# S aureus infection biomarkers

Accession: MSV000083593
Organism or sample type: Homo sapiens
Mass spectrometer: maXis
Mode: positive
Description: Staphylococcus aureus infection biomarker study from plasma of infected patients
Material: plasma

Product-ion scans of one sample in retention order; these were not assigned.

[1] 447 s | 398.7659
124.9994  0.24, 163.0165  0.32, 184.0729  0.27, 313.2067  0.11, 319.1940  0.34, 331.2158  0.13, 337.2090  1.00, 338.2134  0.19, 339.2227  0.09, 355.2233  0.09.

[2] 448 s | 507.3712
104.1070  0.18, 124.9997  0.22, 181.0290  0.14, 182.0324  0.08, 184.0770  0.57, 227.1264  0.28, 240.1003  0.19, 339.2535  1.00, 340.2563  0.28, 507.3702  0.17.

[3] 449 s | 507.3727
86.0981  0.07, 104.1073  0.37, 125.0013  0.30, 181.0268  0.26, 184.0755  1.00, 227.1254  0.37, 240.1045  0.30, 339.2560  0.36, 340.2604  0.08, 507.3792  0.19.

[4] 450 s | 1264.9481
146.9837  0.18, 184.0742  0.22, 597.4948  0.14, 721.4932  0.25, 722.4907  0.11, 723.4944  0.05, 780.5640  1.00, 781.5694  0.45, 782.5817  0.20, 783.5716  0.05.

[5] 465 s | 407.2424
163.0195  0.04, 183.0334  0.04, 184.0750  0.21, 185.0107  0.04, 189.0043  0.05, 241.0525  0.04, 264.2698  0.08, 335.1685  0.04, 351.1786  0.11, 407.2389  1.00.

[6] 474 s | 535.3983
219.1363  0.28, 255.1585  0.06, 307.1124  0.09, 311.2188  0.08, 337.2158  0.06, 339.2502  1.00, 340.2537  0.22, 363.1751  0.11, 533.3929  0.10, 535.3977  0.33.

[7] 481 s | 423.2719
125.0019  0.13, 163.0146  0.31, 167.0155  0.13, 184.0717  0.33, 189.0078  0.13, 191.0007  0.09, 202.9997  0.09, 343.1894  0.13, 367.2078  0.09, 423.2707  1.00.

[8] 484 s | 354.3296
86.0986  0.05, 95.0866  0.03, 96.0807  0.04, 98.9861  0.06, 124.9979  0.20, 130.0527  0.02, 184.0731  1.00, 185.0802  0.07, 264.2688  0.49, 265.2694  0.09.

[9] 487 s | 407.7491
86.0966  0.17, 125.0009  0.23, 157.0183  0.13, 163.0161  0.26, 172.9877  0.12, 184.0728  1.00, 185.0713  0.13, 189.0050  0.29, 264.2661  0.15, 334.1741  0.16.

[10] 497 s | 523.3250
184.0711  0.03, 393.1964  0.01, 465.2438  0.03, 466.2455  0.01, 467.2622  0.08, 468.2705  0.01, 521.2197  0.01, 521.3085  0.20, 523.3245  1.00.

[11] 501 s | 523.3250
184.0728  0.04, 391.1672  0.01, 409.1879  0.02, 465.2453  0.17, 466.2489  0.05, 467.2560  0.04, 521.3087  1.00, 523.3215  0.36.

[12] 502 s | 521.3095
169.0492  0.01, 184.0744  0.07, 195.0633  0.03, 196.0662  0.01, 197.0773  0.01, 223.0557  0.02, 465.2488  0.16, 466.2512  0.07, 467.2593  0.04, 521.3083  1.00.
